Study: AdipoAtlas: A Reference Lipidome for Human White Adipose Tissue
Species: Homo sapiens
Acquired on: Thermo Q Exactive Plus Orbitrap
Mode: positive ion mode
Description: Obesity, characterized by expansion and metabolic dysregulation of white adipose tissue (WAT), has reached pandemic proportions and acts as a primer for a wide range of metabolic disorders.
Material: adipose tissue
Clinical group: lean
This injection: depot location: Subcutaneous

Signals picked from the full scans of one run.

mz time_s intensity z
905.593 993 7.3e5 -
808.623 993 6.4e5 1
768.551 993 5.6e5 -
817.558 994 7.0e5 2
805.052 995 1.1e6 -
904.590 995 1.6e6 -
820.524 995 1.1e6 -
700.572 995 8.7e5 -
887.563 995 7.1e5 1
782.617 995 6.3e5 -
520.303 995 5.0e5 1
830.566 996 5.2e6 1
627.534 996 2.3e6 1
782.531 996 1.6e6 -
872.538 996 1.1e6 1
214.084 996 1.5e6 -
144.982 997 5.7e6 -
146.980 997 2.8e6 -
793.052 998 7.6e5 -
214.095 998 1.3e6 -
159.011 999 1.7e6 -
717.590 999 2.2e6 1
361.273 999 5.3e5 -
574.314 999 5.3e5 -
578.512 1000 1.3e6 1
324.207 1000 6.6e5 -
1336.074 1000 5.2e5 1
806.059 1000 5.1e5 -
146.980 1000 2.4e6 -
792.551 1000 1.1e6 -
520.436 1000 6.2e5 -
100.076 1001 5.7e6 -
144.982 1001 5.3e6 -
141.000 1001 4.4e6 -
655.138 1001 5.4e5 -
754.574 1001 5.2e5 1
759.605 1002 1.1e6 -
690.506 1002 5.8e5 -
758.540 1002 1.5e6 -
716.522 1002 5.9e5 -
214.085 1003 1.1e6 -
196.170 1003 5.7e5 -
728.558 1003 5.1e5 1
742.574 1004 6.7e5 -
1173.342 1004 5.6e5 -
834.600 1004 5.4e6 1
141.000 1004 4.3e6 -
1160.335 1004 7.1e5 -
398.762 1004 5.6e5 -
215.096 1004 5.4e5 -
740.522 1005 3.0e6 1
189.640 1005 1.4e6 2
784.621 1005 7.8e5 -
788.597 1005 6.4e5 -
189.891 1005 5.9e5 -
610.184 1006 1.2e6 -
836.606 1006 8.1e5 -
215.089 1006 1.6e6 -
232.119 1007 8.6e5 -
1159.332 1007 7.3e5 -
792.580 1007 5.7e5 -
766.537 1008 2.0e6 1
1463.151 1008 9.9e5 1
790.574 1008 3.9e6 1
758.605 1008 3.7e6 1
758.598 1008 2.5e6 1
781.052 1008 1.8e6 -
758.523 1008 1.2e6 -
816.590 1008 1.1e6 -
210.058 1008 1.0e6 -
632.525 1008 5.9e5 -
758.625 1009 6.5e5 -
770.061 1009 7.9e5 -
611.184 1010 5.0e5 -
1159.833 1010 8.3e5 -
1172.339 1010 7.3e5 2
784.546 1010 6.4e5 -
429.372 1010 5.1e5 -
707.597 1011 5.0e6 1
817.592 1011 5.1e5 -
727.572 1012 3.7e6 1
754.062 1012 7.3e5 -
793.558 1012 1.2e6 1
769.559 1012 6.6e5 -
149.023 1013 1.5e6 -
214.095 1013 1.3e6 -
848.538 1014 2.7e6 1
794.060 1014 1.2e6 1
874.553 1014 9.1e5 1
725.556 1014 5.5e5 -
141.000 1015 4.4e6 -
214.084 1015 1.3e6 -
103.956 1015 1.0e6 -
796.524 1017 1.7e6 1
102.092 1018 3.4e6 1
716.522 1018 2.1e6 1
158.154 1018 8.0e5 -
495.440 1018 3.1e6 -
535.433 1018 1.4e6 1
822.540 1018 7.1e5 -
103.956 1019 9.2e5 -
141.000 1020 4.7e6 -
561.449 1020 2.8e6 1
530.478 1020 2.3e6 1
742.537 1020 1.5e6 1
496.444 1020 1.0e6 -
778.072 1020 9.7e5 1
146.980 1021 3.1e6 -
819.609 1021 1.2e6 1
739.572 1021 1.0e6 1
775.546 1021 6.4e5 -
748.527 1021 2.7e6 -
159.011 1021 1.8e6 -
778.574 1022 9.3e5 2
141.000 1022 4.2e6 -
114.092 1023 1.3e6 -
285.242 1023 9.8e5 1
776.097 1023 9.5e5 -
753.647 1023 9.4e5 -
774.542 1023 9.4e5 -
257.211 1023 6.9e5 -
818.605 1024 2.0e6 -
690.543 1024 4.3e6 1
685.435 1024 2.0e6 1
708.511 1024 1.9e6 -
843.582 1024 1.7e6 -
749.530 1024 1.3e6 -
1342.927 1024 1.0e6 1
539.467 1024 6.9e5 1
188.401 1024 6.8e5 -
723.510 1024 6.5e5 -
701.409 1025 5.7e5 -
754.579 1025 5.1e5 -
141.000 1026 3.7e6 -
214.084 1026 1.3e6 -
709.514 1026 9.7e5 -
215.096 1026 5.2e5 -
753.577 1028 1.3e6 -
756.622 1028 4.7e6 1
774.589 1028 1.6e6 -
584.516 1028 1.1e6 -
666.463 1028 1.1e6 1
753.659 1028 5.9e5 -
751.599 1028 5.8e5 -
747.572 1029 5.8e6 -
547.472 1029 5.1e6 1
141.000 1029 3.8e6 -
214.095 1029 1.2e6 -
102.092 1030 3.1e6 -
311.258 1030 1.7e6 -
722.560 1030 9.6e5 1
795.598 1030 8.9e5 -
565.483 1030 8.0e5 1
753.567 1030 6.2e5 -
313.273 1030 6.0e5 -
744.580 1030 9.1e5 -
789.559 1032 4.4e6 -
738.540 1032 1.3e6 1
791.080 1032 7.5e5 -
794.596 1033 3.8e6 -
748.576 1033 1.6e6 1
844.585 1033 8.7e5 -
790.561 1034 1.1e6 -
768.551 1034 1.1e6 -
804.530 1034 9.2e5 -
214.085 1034 1.3e6 -
856.543 1034 6.4e5 1
814.571 1035 2.3e6 1
822.600 1035 1.1e6 1
782.075 1035 5.7e5 -
160.023 1036 7.2e5 -
141.000 1036 4.2e6 -
177.055 1037 1.9e6 1
159.011 1037 1.7e6 -
587.464 1037 4.7e6 1
796.584 1037 3.9e6 1
744.590 1037 1.5e6 -
114.092 1037 1.4e6 -
603.438 1037 7.6e5 1
711.566 1037 5.9e5 1
769.556 1038 5.2e5 -
141.000 1039 4.6e6 -
146.980 1039 3.0e6 -
745.594 1040 9.9e5 -
103.956 1040 9.6e5 -
159.030 1041 8.6e5 -
159.011 1041 1.7e6 -
184.073 1042 3.2e6 -
746.509 1042 2.7e6 -
752.549 1042 1.8e6 -
149.023 1042 1.8e6 -
772.524 1042 1.6e6 -
692.558 1042 1.2e6 1
674.511 1042 9.6e5 1
214.084 1042 1.8e6 -
613.480 1044 3.5e6 1
816.587 1044 3.0e6 1
747.512 1044 1.2e6 1
629.454 1044 6.2e5 1
591.498 1044 5.4e5 1
718.575 1045 3.9e6 1
184.073 1046 3.0e6 -
573.487 1046 2.2e6 1
776.558 1046 8.5e5 -
773.528 1046 7.2e5 -
337.273 1046 5.5e5 1
146.980 1047 3.3e6 -
771.598 1047 1.5e6 -
610.531 1047 8.7e5 -
742.608 1048 5.3e5 1
777.562 1048 5.1e5 1
214.085 1049 1.4e6 -
121.122 1049 6.9e5 -
745.581 1050 2.0e6 -
214.095 1050 1.0e6 -
520.509 1050 4.5e6 1
780.530 1050 9.1e5 -
560.501 1051 5.6e6 1
798.600 1051 1.3e6 1
820.621 1051 1.3e6 1
832.543 1051 9.6e5 1
576.475 1051 7.3e5 1
1098.013 1051 6.2e5 1
177.055 1051 2.1e6 -
114.092 1051 1.3e6 -
146.980 1053 3.2e6 -
159.011 1053 1.7e6 -
833.585 1053 9.0e5 -
794.567 1053 8.3e5 -
149.023 1053 1.9e6 -
102.092 1054 3.5e6 -
159.030 1054 8.8e5 -
832.582 1054 1.6e6 -
114.092 1054 1.4e6 -
159.011 1055 1.6e6 -
748.525 1056 6.9e5 -
141.000 1057 4.3e6 -
232.119 1057 7.6e5 -
214.084 1057 1.4e6 -
103.956 1057 1.1e6 -
146.980 1058 3.3e6 -
780.589 1058 2.8e6 1
184.073 1058 2.2e6 -
856.582 1058 1.6e6 1
639.496 1058 1.1e6 1
722.509 1058 1.0e6 1
1158.034 1058 8.9e5 1
606.486 1058 7.5e5 1
728.549 1058 5.4e5 -
177.055 1059 2.0e6 -
570.536 1059 5.9e5 1
726.543 1060 4.6e6 1
634.540 1060 3.3e6 -
544.303 1060 7.7e5 1
214.095 1061 1.3e6 1
756.551 1062 4.9e6 -
569.533 1062 4.0e6 -
753.587 1062 2.7e6 1
850.554 1062 1.1e6 1
361.273 1062 5.5e5 -
1350.089 1062 5.1e5 1
522.319 1062 5.1e5 -
773.613 1062 5.1e5 -
783.067 1063 1.1e6 -
798.540 1063 1.0e6 -
734.603 1064 9.4e5 1
747.599 1064 7.0e5 -
535.472 1064 5.8e5 1
770.562 1064 5.0e5 -
759.069 1065 5.6e5 -
738.542 1066 9.5e5 1
786.637 1066 8.0e5 -
214.084 1066 1.2e6 -
790.612 1066 6.5e5 -
757.593 1067 1.2e6 1
118.065 1067 2.1e6 -
190.144 1067 1.7e6 -
1468.131 1067 1.1e6 -
760.651 1067 5.1e5 -
783.636 1068 1.1e6 1
771.575 1068 9.1e5 2
756.589 1069 2.5e6 -
125.000 1069 1.5e6 -
784.570 1069 1.4e6 -
761.617 1069 1.1e6 -
570.509 1069 1.0e6 1
730.573 1069 9.8e5 -
786.636 1069 9.7e5 -
190.395 1069 8.8e5 -
183.640 1069 6.4e5 -
786.648 1069 5.6e5 -
757.789 1069 5.0e5 1
757.554 1069 2.3e6 -
635.543 1069 1.4e6 -
704.558 1069 1.0e6 1
1469.134 1069 8.3e5 -
1163.357 1069 8.1e5 -
792.552 1069 7.6e5 -
399.769 1069 6.5e5 2
1494.145 1069 6.4e5 -
763.385 1069 5.2e5 1
1176.366 1069 5.1e5 -
684.203 1070 1.6e6 1
141.000 1071 4.7e6 -
786.638 1071 8.7e5 -
1162.856 1071 5.4e5 1
214.096 1071 5.0e5 -
214.084 1071 1.2e6 -
760.641 1071 8.1e5 -
215.096 1072 5.5e5 -
100.076 1072 5.8e6 -
770.060 1074 6.1e5 -
1162.355 1074 5.7e5 -
214.084 1075 1.2e6 -
796.621 1075 1.6e6 -
752.559 1075 8.9e5 -
810.639 1076 7.9e5 -
810.652 1076 6.4e5 -
760.652 1076 5.1e5 -
141.000 1077 4.6e6 -
118.065 1077 1.8e6 -
232.119 1077 8.4e5 -
160.023 1077 7.9e5 -
146.980 1078 2.0e6 -
214.084 1079 1.4e6 -
744.553 1080 3.2e6 -
719.541 1080 1.9e6 -
797.624 1080 9.6e5 -
540.535 1080 9.4e5 1
214.095 1081 1.5e6 -
214.085 1082 1.2e6 -
596.524 1082 6.8e5 -
745.556 1082 1.6e6 -
807.574 1082 9.8e5 2
684.555 1082 5.8e5 -
144.982 1083 5.6e6 -
658.540 1083 1.2e6 1
718.538 1083 4.5e6 -
746.570 1083 1.1e6 1
900.569 1083 7.5e5 1
799.543 1083 5.5e5 -
862.631 1083 5.4e5 1
848.556 1083 5.4e5 1
720.543 1083 5.2e5 -
102.092 1084 3.9e6 1
146.980 1084 2.7e6 -
114.092 1084 1.1e6 -
850.553 1084 1.1e6 1
738.542 1084 1.1e6 1
809.652 1084 9.5e5 -
821.586 1084 5.8e5 -
199.189 1086 1.2e6 -
820.582 1086 7.0e5 2
794.568 1086 6.2e5 -
141.000 1087 4.1e6 -
184.073 1088 3.4e6 -
782.605 1088 9.7e5 1
784.585 1088 5.8e5 -
790.535 1088 1.3e6 1
795.574 1088 1.3e6 2
114.092 1089 1.3e6 -
141.000 1089 4.7e6 -
214.084 1089 1.4e6 -
786.638 1091 1.5e6 1
757.594 1091 1.1e6 1
750.591 1091 7.1e5 -
196.648 1091 6.3e5 -
118.065 1092 2.1e6 -
748.585 1093 5.5e6 1
809.083 1093 2.1e6 1
818.604 1093 9.3e5 -
787.641 1093 7.3e5 -
445.636 1093 5.1e5 -
215.089 1094 1.6e6 -
214.084 1094 1.5e6 -
160.023 1094 6.1e5 -
1201.881 1094 5.6e5 2
786.570 1094 1.0e6 1
786.551 1094 6.8e5 -
787.565 1094 5.9e5 -
819.608 1094 5.0e5 -
177.055 1096 2.1e6 -
786.638 1096 9.9e5 -
876.569 1097 3.3e6 1
824.555 1097 1.8e6 1
752.558 1098 3.7e6 1
778.574 1098 8.1e5 -
733.621 1099 4.4e6 1
744.553 1099 3.3e6 1
755.603 1099 1.1e6 1
766.535 1099 5.7e5 -
774.541 1099 5.6e5 1
579.438 1101 8.4e5 1
101.079 1101 7.0e5 -
159.011 1101 1.9e6 -
141.000 1102 4.2e6 -
103.956 1102 1.1e6 -
639.495 1102 1.0e6 1
1129.955 1102 6.0e5 -
114.092 1103 1.5e6 -
